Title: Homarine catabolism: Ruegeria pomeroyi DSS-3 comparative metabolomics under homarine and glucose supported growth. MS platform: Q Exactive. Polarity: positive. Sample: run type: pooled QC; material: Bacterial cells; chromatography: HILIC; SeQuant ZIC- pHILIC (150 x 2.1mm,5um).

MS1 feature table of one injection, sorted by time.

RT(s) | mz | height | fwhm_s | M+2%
689 | 278.9033 | 2.7e4 | 13 | -
689 | 86.0971 | 2.6e4 | 14 | -
689 | 113.0462 | 2.2e4 | 16 | -
689 | 208.1698 | 2.0e4 | 10 | -
689 | 133.0636 | 2.0e4 | 10 | -
689 | 131.0817 | 2.0e4 | 13 | -
689 | 61.0679 | 1.6e4 | 9 | -
689 | 95.0496 | 1.6e4 | 9 | -
689 | 318.9752 | 1.6e4 | 9 | -
689 | 237.0009 | 1.6e4 | 7 | -
690 | 163.0330 | 9.8e4 | 95 | -
690 | 221.0235 | 4.2e4 | 14 | -
690 | 173.0922 | 3.3e4 | 22 | -
690 | 156.9909 | 2.1e4 | 11 | -
690 | 138.0276 | 1.9e4 | 13 | -
690 | 103.9561 | 1.8e4 | 15 | -
690 | 256.1658 | 1.8e4 | 7 | -
691 | 62.9825 | 7.6e4 | 23 | -
691 | 199.0416 | 4.8e4 | 25 | -
691 | 313.0004 | 3.9e4 | 37 | -
691 | 161.9990 | 3.0e4 | 14 | -
691 | 298.9089 | 2.4e4 | 11 | -
691 | 301.9776 | 2.2e4 | 11 | -
691 | 165.0306 | 1.8e4 | 10 | -
691 | 155.1179 | 1.7e4 | 8 | -
691 | 239.9643 | 1.7e4 | 7 | -
691 | 95.0190 | 1.6e4 | 10 | -
692 | 259.0085 | 4.0e4 | 12 | -
692 | 179.0106 | 1.6e4 | 11 | -
693 | 78.9564 | 3.0e4 | 14 | -
693 | 203.9559 | 2.7e4 | 10 | -
693 | 258.9165 | 2.4e4 | 13 | -
693 | 169.0460 | 2.2e4 | 12 | -
693 | 99.0922 | 1.7e4 | 11 | -
694 | 197.0086 | 9.6e4 | 69 | -
694 | 225.0209 | 4.0e4 | 67 | -
694 | 137.9806 | 2.4e4 | 13 | -
694 | 218.9365 | 2.1e4 | 11 | -
694 | 153.0908 | 2.0e4 | 16 | -
694 | 405.9207 | 2.0e4 | 9 | -
694 | 223.9867 | 2.0e4 | 14 | -
694 | 274.0574 | 1.9e4 | 9 | -
695 | 355.0740 | 3.5e4 | 19 | -
695 | 155.9820 | 3.3e4 | 15 | -
695 | 237.9875 | 2.2e4 | 10 | -
695 | 239.0215 | 1.7e4 | 12 | -
695 | 114.0554 | 1.6e4 | 11 | -
696 | 150.0268 | 3.7e4 | 13 | -
696 | 217.0821 | 2.8e4 | 11 | -
697 | 212.0745 | 1.7e4 | 10 | -
698 | 142.0519 | 5.5e4 | 105 | -
698 | 162.0762 | 4.7e4 | 15 | -
698 | 182.0238 | 3.6e4 | 38 | -
698 | 365.9770 | 3.5e4 | 6 | -
698 | 387.9594 | 2.4e4 | 5 | -
698 | 343.9949 | 2.1e4 | 6 | -
698 | 115.0951 | 1.9e4 | 13 | -
699 | 232.0045 | 9.7e4 | 10 | -
699 | 214.0064 | 5.6e4 | 8 | -
699 | 291.0289 | 5.6e4 | 8 | -
699 | 144.0657 | 2.2e4 | 17 | -
700 | 249.0162 | 5.2e4 | 7 | -
700 | 221.1133 | 4.6e4 | 14 | -
700 | 150.0914 | 2.1e4 | 15 | -
701 | 292.0628 | 3.6e4 | 9 | -
701 | 396.0568 | 2.4e4 | 6 | -
701 | 230.2480 | 2.4e4 | 15 | -
701 | 154.0444 | 2.2e4 | 12 | -
702 | 365.1055 | 1.0e5 | 25 | -
702 | 190.0711 | 9.9e4 | 11 | -
702 | 361.0469 | 8.0e4 | 23 | -
702 | 212.0530 | 4.6e4 | 10 | -
702 | 380.0790 | 4.2e4 | 7 | -
702 | 383.0416 | 2.8e4 | 7 | -
702 | 383.0290 | 2.8e4 | 6 | -
702 | 492.3238 | 2.4e4 | 10 | -
703 | 355.0416 | 8.0e4 | 20 | -
703 | 140.0375 | 3.9e4 | 13 | -
703 | 179.0353 | 3.5e4 | 11 | -
703 | 156.1020 | 3.3e4 | 12 | -
703 | 308.0911 | 2.7e4 | 6 | -
703 | 85.0515 | 2.6e4 | 18 | -
703 | 95.0497 | 2.2e4 | 9 | -
703 | 119.0836 | 1.8e4 | 16 | -
703 | 234.0403 | 4.8e4 | 7 | -
703 | 165.0637 | 3.9e4 | 5 | -
703 | 235.0359 | 3.6e4 | 10 | -
703 | 60.0564 | 3.6e4 | 13 | -
703 | 184.0753 | 2.9e4 | 7 | -
704 | 207.9984 | 6.5e4 | 23 | -
704 | 112.1125 | 5.3e4 | 302 | -
704 | 157.0287 | 3.8e4 | 56 | -
705 | 486.1038 | 7.8e4 | 20 | -
705 | 96.0447 | 5.2e4 | 12 | -
705 | 250.9879 | 4.9e4 | 12 | -
705 | 106.0530 | 3.6e4 | 17 | -
706 | 140.0214 | 7.8e4 | 5 | -
706 | 147.0918 | 7.2e4 | 88 | -
706 | 175.1078 | 6.2e4 | 8 | -
706 | 86.0493 | 5.4e4 | 11 | -
706 | 286.2488 | 3.8e4 | 7 | -
707 | 465.1387 | 1.3e5 | 16 | -
707 | 85.0418 | 6.6e4 | 5 | -
707 | 677.1254 | 4.3e4 | 8 | -
707 | 171.0459 | 3.9e4 | 7 | -
708 | 780.2132 | 9.1e4 | 13 | -
708 | 487.1067 | 7.4e4 | 9 | -
708 | 649.1369 | 7.3e4 | 16 | -
708 | 88.1127 | 5.8e4 | 21 | -
709 | 508.1005 | 1.1e5 | 18 | -
709 | 466.1344 | 1.0e5 | 11 | -
709 | 148.0941 | 9.6e4 | 11 | -
709 | 175.0714 | 9.6e4 | 11 | -
709 | 392.1160 | 8.8e4 | 14 | -
709 | 655.1435 | 8.2e4 | 17 | -
709 | 296.1169 | 8.1e4 | 10 | -
709 | 227.2605 | 7.1e4 | 16 | -
710 | 633.1595 | 1.2e5 | 14 | -
710 | 148.5270 | 1.1e5 | 6 | -
710 | 270.1483 | 9.0e4 | 18 | -
710 | 107.0608 | 8.6e4 | 10 | -
710 | 85.0420 | 7.2e4 | 9 | -
710 | 502.0968 | 4.2e4 | 16 | -
711 | 147.5956 | 1.2e5 | 9 | -
711 | 359.1483 | 1.2e5 | 12 | -
711 | 524.1863 | 1.2e5 | 12 | -
711 | 100.1126 | 9.3e4 | 176 | -
711 | 229.0671 | 8.9e4 | 11 | -
711 | 361.0594 | 8.6e4 | 20 | -
711 | 82.0658 | 7.6e4 | 11 | -
711 | 248.0199 | 6.3e4 | 15 | -
711 | 79.0424 | 5.2e4 | 10 | -
712 | 131.0472 | 1.2e5 | 10 | -
712 | 172.0604 | 1.0e5 | 12 | -
712 | 781.2139 | 6.8e4 | 10 | -
712 | 337.1530 | 6.6e4 | 13 | -
712 | 501.2132 | 5.0e4 | 7 | -
713 | 81.0454 | 1.3e5 | 411 | -
713 | 611.1892 | 1.2e5 | 11 | -
713 | 486.1195 | 1.2e5 | 14 | -
713 | 206.0776 | 7.6e4 | 13 | -
713 | 395.1184 | 5.4e4 | 11 | -
714 | 379.1499 | 1.3e5 | 13 | -
714 | 268.0606 | 1.3e5 | 20 | -
714 | 341.0623 | 8.3e4 | 13 | -
714 | 270.0935 | 8.2e4 | 9 | -
714 | 136.0619 | 6.2e4 | 79 | -
714 | 94.5462 | 6.0e4 | 16 | -
714 | 113.1077 | 5.3e4 | 35 | -
714 | 227.2646 | 5.1e4 | 11 | -
714 | 343.2956 | 4.6e4 | 7 | -
714 | 170.1179 | 4.3e4 | 7 | -
714 | 117.0662 | 4.2e4 | 21 | -
714 | 371.1868 | 1.2e5 | 14 | -
714 | 188.0671 | 4.0e4 | 7 | -
715 | 95.0609 | 1.4e5 | 9 | -
715 | 161.1074 | 8.0e4 | 162 | -
715 | 145.9856 | 6.0e4 | 32 | -
715 | 487.1087 | 5.6e4 | 6 | -
715 | 94.0657 | 5.4e4 | 56 | -
715 | 91.0508 | 5.2e4 | 8 | -
716 | 87.0447 | 5.7e4 | 6 | -
716 | 138.0663 | 3.7e4 | 76 | -
717 | 588.2336 | 1.0e5 | 18 | -
717 | 162.0088 | 5.6e4 | 50 | -
717 | 367.0942 | 4.2e4 | 8 | -
717 | 352.2596 | 3.4e4 | 11 | -
717 | 127.0616 | 2.4e4 | 6 | -
718 | 241.1547 | 4.2e4 | 63 | -
718 | 336.0529 | 3.7e4 | 6 | -
718 | 89.0715 | 3.4e4 | 5 | -
718 | 103.9561 | 2.9e4 | 9 | -
718 | 236.0724 | 2.7e4 | 17 | -
719 | 232.0044 | 8.8e4 | 9 | -
719 | 357.0267 | 2.8e4 | 7 | -
719 | 212.1436 | 2.4e4 | 33 | -
720 | 76.0400 | 1.2e5 | 13 | -
720 | 292.0629 | 5.9e4 | 8 | -
720 | 291.0289 | 4.5e4 | 8 | -
720 | 63.0642 | 3.2e4 | 26 | -
720 | 140.0375 | 2.5e4 | 11 | -
720 | 198.1855 | 2.1e4 | 32 | -
721 | 249.0163 | 3.4e4 | 9 | -
721 | 365.9771 | 3.3e4 | 11 | -
721 | 308.0404 | 3.2e4 | 7 | -
721 | 180.0619 | 2.4e4 | 9 | -
721 | 61.0679 | 2.3e4 | 16 | -
721 | 493.0623 | 2.1e4 | 4 | -
722 | 344.0143 | 2.0e4 | 7 | -
722 | 84.9119 | 1.9e4 | 39 | -
722 | 155.1180 | 1.7e4 | 85 | -
722 | 235.9131 | 1.6e4 | 33 | -
723 | 363.0359 | 3.1e4 | 8 | -
723 | 144.0657 | 2.7e4 | 14 | -
723 | 198.1280 | 2.0e4 | 45 | -
723 | 89.1079 | 1.6e4 | 70 | -
724 | 367.9916 | 2.9e4 | 9 | -
724 | 250.1780 | 1.9e4 | 45 | -
724 | 303.0673 | 1.7e4 | 13 | -
724 | 95.0495 | 1.6e4 | 13 | -
725 | 142.0519 | 5.3e4 | 18 | -
726 | 162.0762 | 6.2e4 | 12 | -
726 | 124.0760 | 1.8e4 | 70 | -
727 | 277.0975 | 1.7e4 | 10 | -
727 | 140.9592 | 1.6e4 | 21 | -
728 | 105.0428 | 1.0e5 | 40 | -
728 | 138.0914 | 6.9e4 | 20 | -
728 | 96.0562 | 2.3e4 | 18 | -
728 | 86.0971 | 1.9e4 | 46 | -
728 | 302.9743 | 1.6e4 | 32 | -
728 | 164.1365 | 1.6e4 | 61 | -
728 | 360.1503 | 1.6e4 | 35 | -
729 | 112.0622 | 4.5e4 | 12 | -
729 | 316.1885 | 3.8e4 | 55 | -
729 | 275.0911 | 2.4e4 | 70 | -
729 | 278.9033 | 2.2e4 | 24 | -
729 | 133.0637 | 1.9e4 | 20 | -
729 | 317.9412 | 1.8e4 | 115 | -
729 | 131.1181 | 1.7e4 | 32 | -
730 | 238.0674 | 5.9e4 | 14 | -
730 | 178.0089 | 4.9e4 | 14 | -
730 | 261.1211 | 3.8e4 | 27 | -
730 | 197.0409 | 2.8e4 | 13 | -
730 | 301.9776 | 1.9e4 | 86 | -
730 | 131.0817 | 1.7e4 | 26 | -
730 | 218.9366 | 1.7e4 | 24 | -
730 | 233.1128 | 1.6e4 | 18 | -
731 | 188.0555 | 1.4e5 | 11 | -
731 | 160.0606 | 8.7e4 | 11 | -
731 | 210.0375 | 8.2e4 | 11 | -
731 | 219.0229 | 6.0e4 | 14 | -
731 | 272.1429 | 1.8e4 | 33 | -
731 | 277.0134 | 1.8e4 | 13 | -
731 | 74.0244 | 1.7e4 | 15 | -
732 | 88.0400 | 4.9e4 | 14 | -
732 | 114.0554 | 4.4e4 | 14 | -
732 | 217.9888 | 3.6e4 | 10 | -
732 | 335.0640 | 2.9e4 | 16 | -
732 | 212.0741 | 1.9e4 | 71 | -
732 | 258.9166 | 1.7e4 | 21 | -
732 | 351.9614 | 1.6e4 | 12 | -
734 | 141.0005 | 4.3e4 | 25 | -
734 | 127.0729 | 3.9e4 | 225 | -
734 | 254.0449 | 1.9e4 | 16 | -
736 | 176.1031 | 1.1e5 | 13 | -
736 | 159.0766 | 6.6e4 | 13 | -
736 | 405.9207 | 2.1e4 | 25 | -
736 | 95.0190 | 1.8e4 | 32 | -
736 | 198.0851 | 1.7e4 | 9 | -
736 | 318.9753 | 1.6e4 | 28 | -
737 | 278.9951 | 7.0e4 | 75 | -
737 | 300.9769 | 6.9e4 | 88 | -
737 | 299.9430 | 4.2e4 | 28 | -
739 | 117.1139 | 2.6e4 | 41 | -
739 | 98.9847 | 2.6e4 | 14 | -
740 | 339.1152 | 2.9e4 | 11 | -
740 | 298.9090 | 2.3e4 | 34 | -
740 | 173.0212 | 1.9e4 | 11 | -
740 | 328.9780 | 1.6e4 | 15 | -
740 | 280.9923 | 1.6e4 | 36 | -
741 | 205.0820 | 6.8e4 | 17 | -
741 | 198.9498 | 2.5e4 | 32 | -
741 | 320.0704 | 2.0e4 | 6 | -
742 | 298.1011 | 4.0e4 | 12 | -
742 | 259.9506 | 2.2e4 | 23 | -
743 | 306.1297 | 2.3e4 | 12 | -
743 | 257.9742 | 2.2e4 | 23 | -
744 | 167.1544 | 2.1e4 | 67 | -
745 | 138.0914 | 6.9e4 | 15 | -
746 | 189.0050 | 3.0e4 | 10 | -
747 | 116.0710 | 3.4e4 | 43 | -
747 | 98.0606 | 2.5e4 | 16 | -
747 | 125.1076 | 2.4e4 | 119 | -
747 | 267.0616 | 2.3e4 | 9 | -
747 | 283.0391 | 2.2e4 | 10 | -
747 | 96.0813 | 1.9e4 | 89 | -
747 | 148.0969 | 1.7e4 | 15 | -
747 | 228.0451 | 1.7e4 | 13 | -
747 | 186.0550 | 1.6e4 | 11 | -
748 | 243.0592 | 3.8e4 | 9 | -
749 | 227.0816 | 1.3e5 | 10 | -
749 | 226.0476 | 1.2e5 | 10 | -
749 | 134.0814 | 7.9e4 | 12 | -
749 | 248.0296 | 5.9e4 | 9 | -
749 | 167.0229 | 4.8e4 | 10 | -
749 | 330.0888 | 2.1e4 | 7 | -
749 | 307.0542 | 2.1e4 | 9 | -
749 | 265.0411 | 1.9e4 | 12 | -
749 | 119.0836 | 1.8e4 | 25 | -
749 | 246.9955 | 1.6e4 | 8 | -
750 | 141.0002 | 4.1e4 | 4 | -
750 | 105.0452 | 3.8e4 | 115 | -
750 | 222.0229 | 3.5e4 | 13 | -
750 | 223.0565 | 3.3e4 | 10 | -
750 | 229.0792 | 1.9e4 | 8 | -
751 | 152.0362 | 1.8e4 | 127 | -
753 | 130.0613 | 1.9e4 | 75 | -
753 | 195.0127 | 1.6e4 | 5 | -
754 | 216.9947 | 1.8e4 | 13 | -
754 | 258.0086 | 1.7e4 | 8 | -
756 | 127.0253 | 3.8e4 | 12 | -
757 | 190.9928 | 4.6e4 | 10 | -
757 | 277.0532 | 3.7e4 | 10 | -
757 | 235.0925 | 3.6e4 | 11 | -
757 | 289.9972 | 2.1e4 | 9 | -
758 | 94.5459 | 4.0e4 | 42 | -
759 | 273.0332 | 2.6e4 | 11 | -
759 | 271.9990 | 2.5e4 | 10 | -
759 | 291.0307 | 1.6e4 | 9 | -
759 | 212.9747 | 1.6e4 | 6 | -
760 | 251.0515 | 6.2e4 | 11 | -
760 | 267.0288 | 2.1e4 | 9 | -
760 | 138.0914 | 6.2e4 | 11 | -
760 | 232.0067 | 3.0e4 | 11 | -
760 | 299.1213 | 2.4e4 | 11 | -
760 | 564.1295 | 2.1e4 | 14 | -
762 | 399.1444 | 5.2e4 | 15 | -
762 | 340.1353 | 2.1e4 | 8 | -
762 | 371.1869 | 3.5e4 | 14 | -
762 | 434.1374 | 3.2e4 | 13 | -
762 | 586.1112 | 2.0e4 | 8 | -
762 | 250.0511 | 2.0e4 | 14 | -
763 | 418.1597 | 1.3e5 | 14 | -
763 | 417.1257 | 6.5e4 | 13 | -
763 | 376.1425 | 5.0e4 | 12 | -
763 | 393.1199 | 4.6e4 | 11 | -
763 | 399.1283 | 2.5e4 | 12 | -
763 | 461.1284 | 1.8e4 | 14 | -
764 | 156.9907 | 3.5e4 | 5 | -
764 | 179.0353 | 3.2e4 | 14 | -
764 | 179.1625 | 1.6e4 | 57 | -
765 | 439.1077 | 2.6e4 | 11 | -
766 | 420.1572 | 2.5e4 | 10 | -
772 | 203.9559 | 4.9e4 | 85 | -
772 | 136.9464 | 2.6e4 | 9 | -
772 | 61.0423 | 1.7e4 | 18 | -
772 | 222.9527 | 1.7e4 | 23 | -
773 | 94.5472 | 2.9e4 | 6 | -
775 | 179.0541 | 2.5e4 | 100 | -
775 | 162.9846 | 1.9e4 | 125 | -
775 | 187.9450 | 1.7e4 | 81 | -
775 | 243.2069 | 1.7e4 | 56 | -
776 | 428.0367 | 1.8e4 | 23 | -
777 | 200.0424 | 2.8e4 | 45 | -
778 | 259.0084 | 4.9e4 | 120 | -
778 | 176.1395 | 4.9e4 | 141 | -
778 | 165.0306 | 2.8e4 | 31 | -
778 | 311.9664 | 2.1e4 | 47 | -
778 | 279.9954 | 1.6e4 | 15 | -
779 | 181.0478 | 3.9e4 | 102 | -
779 | 324.0592 | 2.8e4 | 9 | -
780 | 164.0337 | 2.5e4 | 60 | -
780 | 150.0915 | 2.0e4 | 20 | -
780 | 195.1229 | 1.9e4 | 17 | -
780 | 95.0496 | 1.7e4 | 15 | -
781 | 62.9825 | 7.4e4 | 109 | -
781 | 161.9990 | 5.4e4 | 79 | -
781 | 226.0217 | 2.3e4 | 89 | -
782 | 184.0375 | 1.7e4 | 21 | -
782 | 302.9742 | 1.7e4 | 39 | -
783 | 420.3320 | 1.7e4 | 80 | -
783 | 261.0058 | 1.6e4 | 50 | -
784 | 178.9928 | 3.1e4 | 13 | -
784 | 298.9089 | 2.1e4 | 58 | -
784 | 274.0572 | 1.8e4 | 84 | -
785 | 239.0514 | 2.1e4 | 21 | -
785 | 220.0068 | 1.8e4 | 19 | -
786 | 122.9701 | 2.4e4 | 93 | -
787 | 301.0133 | 1.6e4 | 10 | -
788 | 199.0416 | 1.0e5 | 117 | -
788 | 184.0752 | 3.8e4 | 28 | -
788 | 201.0391 | 3.2e4 | 45 | -
788 | 84.0581 | 2.9e4 | 33 | -
788 | 156.0771 | 1.7e4 | 15 | -
789 | 225.0209 | 7.4e4 | 125 | -
789 | 165.0639 | 3.5e4 | 82 | -
789 | 120.9726 | 1.2e5 | 120 | -
789 | 328.9780 | 2.0e4 | 89 | -
789 | 257.9743 | 1.9e4 | 75 | -
790 | 484.1172 | 7.0e4 | 14 | -
791 | 179.9970 | 2.7e4 | 61 | -
792 | 197.1225 | 2.6e4 | 35 | -
792 | 92.0712 | 2.1e4 | 37 | -
794 | 137.9805 | 3.2e4 | 78 | -
795 | 93.0409 | 3.3e4 | 188 | -
795 | 245.9688 | 2.6e4 | 54 | -
797 | 227.0183 | 2.4e4 | 52 | -
798 | 198.0092 | 3.4e4 | 39 | -
798 | 219.0055 | 1.8e4 | 11 | -
798 | 110.0605 | 1.7e4 | 38 | -
798 | 427.0953 | 1.6e4 | 16 | -
799 | 241.0190 | 2.4e4 | 58 | -
799 | 140.0045 | 2.0e4 | 75 | -
799 | 151.1312 | 1.8e4 | 159 | -
800 | 150.1027 | 2.0e4 | 46 | -
801 | 238.9883 | 3.0e4 | 80 | -
801 | 226.9366 | 2.0e4 | 53 | -
802 | 274.9858 | 1.8e4 | 105 | -
803 | 202.9179 | 3.1e4 | 81 | -
803 | 151.0967 | 2.2e4 | 46 | -
